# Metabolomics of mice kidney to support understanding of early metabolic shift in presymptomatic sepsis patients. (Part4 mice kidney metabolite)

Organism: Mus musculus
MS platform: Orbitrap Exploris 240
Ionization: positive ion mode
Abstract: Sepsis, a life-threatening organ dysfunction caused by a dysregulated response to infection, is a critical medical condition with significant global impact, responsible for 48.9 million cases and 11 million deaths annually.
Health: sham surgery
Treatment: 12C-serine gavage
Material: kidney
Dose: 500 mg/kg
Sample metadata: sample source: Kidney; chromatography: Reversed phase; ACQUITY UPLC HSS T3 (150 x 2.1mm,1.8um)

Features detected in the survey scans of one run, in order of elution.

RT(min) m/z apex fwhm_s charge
6.97 745.400 5.1e5 3 -
6.97 771.156 4.8e5 3 -
6.97 673.580 4.0e5 5 -
6.98 536.338 1.8e6 3 2
6.98 415.292 1.6e6 3 -
6.98 933.405 7.8e5 3 -
6.98 933.523 7.6e5 3 -
6.98 933.347 7.5e5 3 -
6.98 933.581 6.0e5 3 -
6.98 346.234 6.0e5 4 -
6.98 730.418 5.0e5 3 -
6.98 437.274 4.2e5 4 -
6.98 590.316 3.0e5 3 -
6.98 871.459 2.5e5 3 -
6.99 826.770 1.8e6 3 -
6.99 763.249 1.7e6 3 -
6.99 763.557 1.6e6 3 -
6.99 901.929 1.3e6 3 -
6.99 826.687 1.2e6 3 3
6.99 901.838 1.1e6 3 -
6.99 763.634 9.1e5 2 -
6.99 763.098 8.6e5 3 -
6.99 708.803 8.4e5 3 -
6.99 826.603 7.1e5 3 -
6.99 827.269 5.1e5 3 -
6.99 662.126 2.5e5 3 -
6.99 610.303 2.1e5 3 -
6.99 132.102 1.8e5 3 -
6.99 759.169 1.8e5 5 -
7.00 763.402 1.7e6 4 -
7.00 618.600 1.5e6 3 -
7.00 763.173 1.4e6 4 -
7.00 366.237 1.3e6 3 -
7.00 827.102 1.2e6 3 -
7.00 823.796 1.2e6 3 3
7.00 618.099 1.2e6 3 -
7.00 902.019 1.1e6 3 -
7.00 320.207 1.1e6 3 -
7.00 827.185 1.0e6 5 -
7.00 902.111 8.9e5 3 -
7.00 352.166 8.8e5 3 -
7.00 618.852 8.1e5 3 -
7.00 299.110 7.7e5 3 -
7.00 709.017 7.2e5 3 -
7.00 708.874 7.2e5 4 -
7.00 901.748 7.0e5 3 -
7.00 537.839 6.9e5 3 -
7.00 724.399 6.8e5 3 -
7.00 725.190 6.1e5 3 -
7.00 614.025 5.9e5 3 -
7.00 724.544 5.4e5 3 -
7.00 745.910 4.3e5 3 -
7.00 213.160 4.0e5 3 -
7.00 725.390 3.9e5 3 -
7.00 709.090 3.5e5 4 -
7.00 724.788 2.6e5 3 -
7.00 163.977 1.7e5 8 -
7.02 318.181 1.4e6 3 -
7.02 760.623 1.4e6 3 -
7.02 761.024 1.2e6 3 -
7.02 760.424 1.1e6 3 -
7.02 113.060 9.1e5 3 -
7.02 761.225 8.3e5 3 -
7.02 227.212 7.4e5 3 -
7.02 423.276 6.9e5 3 -
7.02 950.777 6.7e5 3 -
7.02 625.607 6.2e5 3 -
7.02 625.356 5.3e5 3 -
7.02 950.527 5.3e5 3 -
7.02 728.084 3.9e5 2 -
7.02 765.173 3.6e5 4 -
7.02 522.959 3.5e5 4 -
7.02 408.250 3.3e5 6 -
7.02 84.960 2.4e5 89 -
7.02 789.181 2.1e5 3 -
7.03 627.150 1.7e6 3 -
7.03 627.350 1.4e6 3 -
7.03 625.896 1.4e6 3 2
7.03 783.435 1.1e6 4 1
7.03 626.949 9.6e5 3 -
7.03 131.049 9.2e5 2 -
7.03 627.551 9.1e5 3 -
7.03 563.810 7.0e5 3 -
7.03 317.125 5.2e5 4 -
7.03 801.410 4.6e5 3 -
7.03 627.751 4.4e5 3 -
7.03 522.792 3.9e5 3 -
7.03 753.404 3.0e5 3 -
7.03 845.467 2.5e5 3 -
7.03 386.205 1.8e5 5 -
7.04 662.823 1.6e6 3 2
7.04 787.440 1.6e6 3 -
7.04 787.190 1.4e6 3 2
7.04 376.225 1.2e6 5 -
7.04 629.953 1.1e6 3 -
7.04 299.140 9.3e5 3 -
7.04 230.139 8.9e5 4 -
7.04 445.288 8.4e5 2 -
7.04 629.752 8.0e5 3 -
7.04 808.729 7.7e5 3 -
7.04 630.354 7.4e5 5 -
7.04 808.480 6.2e5 2 -
7.04 636.091 5.4e5 3 -
7.04 364.223 5.3e5 3 -
7.04 749.647 4.5e5 3 2
7.04 398.208 4.4e5 3 -
7.04 778.431 4.1e5 3 -
7.04 646.984 4.1e5 3 -
7.04 441.308 3.5e5 3 -
7.04 779.100 3.3e5 3 -
7.04 525.295 3.1e5 3 -
7.04 525.128 2.4e5 3 -
7.04 885.463 2.0e5 3 -
7.05 203.121 1.5e6 3 -
7.05 187.090 1.5e6 3 -
7.05 630.154 1.0e6 3 -
7.05 786.939 8.6e5 3 -
7.05 205.101 7.4e5 3 -
7.05 762.738 7.2e5 3 -
7.05 69.070 6.6e5 3 -
7.05 179.070 5.7e5 3 -
7.05 665.696 5.3e5 3 3
7.05 790.448 4.5e5 3 -
7.05 630.554 3.6e5 3 -
7.05 183.102 2.5e5 9 -
7.06 741.412 1.6e6 3 2
7.06 741.662 1.4e6 3 -
7.06 593.531 6.5e5 3 -
7.06 847.456 4.1e5 5 -
7.06 213.110 3.4e5 3 -
7.06 141.091 2.6e5 6 -
7.06 378.239 2.5e5 4 -
7.06 185.117 2.0e5 7 -
7.06 115.075 2.0e5 3 -
7.07 683.214 1.6e6 3 -
7.07 819.856 1.5e6 3 -
7.07 683.047 1.5e6 3 3
7.07 819.456 1.3e6 3 -
7.07 820.056 8.7e5 3 -
7.07 683.549 8.6e5 3 -
7.07 682.880 6.6e5 3 -
7.07 325.222 6.0e5 5 -
7.07 819.255 6.0e5 3 -
7.07 697.414 5.0e5 3 -
7.07 707.888 3.8e5 2 -
7.07 673.088 2.6e5 3 -
7.07 104.963 2.0e5 9 -
7.08 864.877 1.6e6 3 1
7.08 689.372 7.7e5 3 -
7.08 723.401 7.3e5 3 -
7.08 705.308 6.1e5 3 -
7.08 705.058 5.8e5 3 -
7.08 690.042 5.5e5 3 -
7.08 856.118 5.4e5 3 3
7.08 729.721 3.7e5 3 -
7.09 845.867 1.7e6 3 2
7.09 846.266 1.6e6 3 -
7.09 846.167 1.5e6 3 -
7.09 769.061 1.4e6 3 -
7.09 939.960 1.4e6 2 -
7.09 939.851 8.0e5 3 -
7.09 551.295 7.7e5 3 -
7.09 765.146 7.6e5 3 -
7.09 670.381 7.0e5 4 -
7.09 616.388 6.9e5 3 3
7.09 939.738 6.3e5 3 -
7.09 705.222 6.2e5 3 -
7.09 782.108 5.9e5 3 3
7.09 768.879 5.8e5 3 -
7.09 804.465 5.8e5 3 -
7.09 705.142 5.5e5 3 3
7.09 618.487 5.4e5 3 -
7.09 759.420 5.3e5 3 -
7.09 769.609 4.5e5 4 -
7.09 771.151 4.4e5 3 -
7.09 940.072 4.4e5 3 -
7.09 846.467 3.8e5 4 -
7.09 868.080 3.8e5 5 -
7.09 771.064 3.5e5 9 -
7.09 823.439 2.5e5 7 -
7.10 449.276 1.6e6 3 -
7.10 824.712 1.5e6 3 1
7.10 719.924 1.1e6 3 -
7.10 768.970 1.1e6 3 -
7.10 86.096 8.8e5 5 -
7.10 471.258 8.1e5 3 -
7.10 820.464 8.1e5 3 -
7.10 834.100 7.9e5 3 3
7.10 660.372 7.5e5 3 -
7.10 684.380 6.0e5 3 -
7.10 88.021 6.0e5 3 -
7.10 820.212 5.7e5 3 -
7.10 683.881 3.4e5 3 -
7.10 774.417 3.3e5 5 -
7.10 848.266 2.0e5 3 -
7.11 796.108 9.7e5 5 3
7.11 656.372 9.2e5 3 -
7.11 769.519 8.1e5 5 -
7.11 511.328 7.7e5 3 -
7.11 835.194 7.2e5 3 -
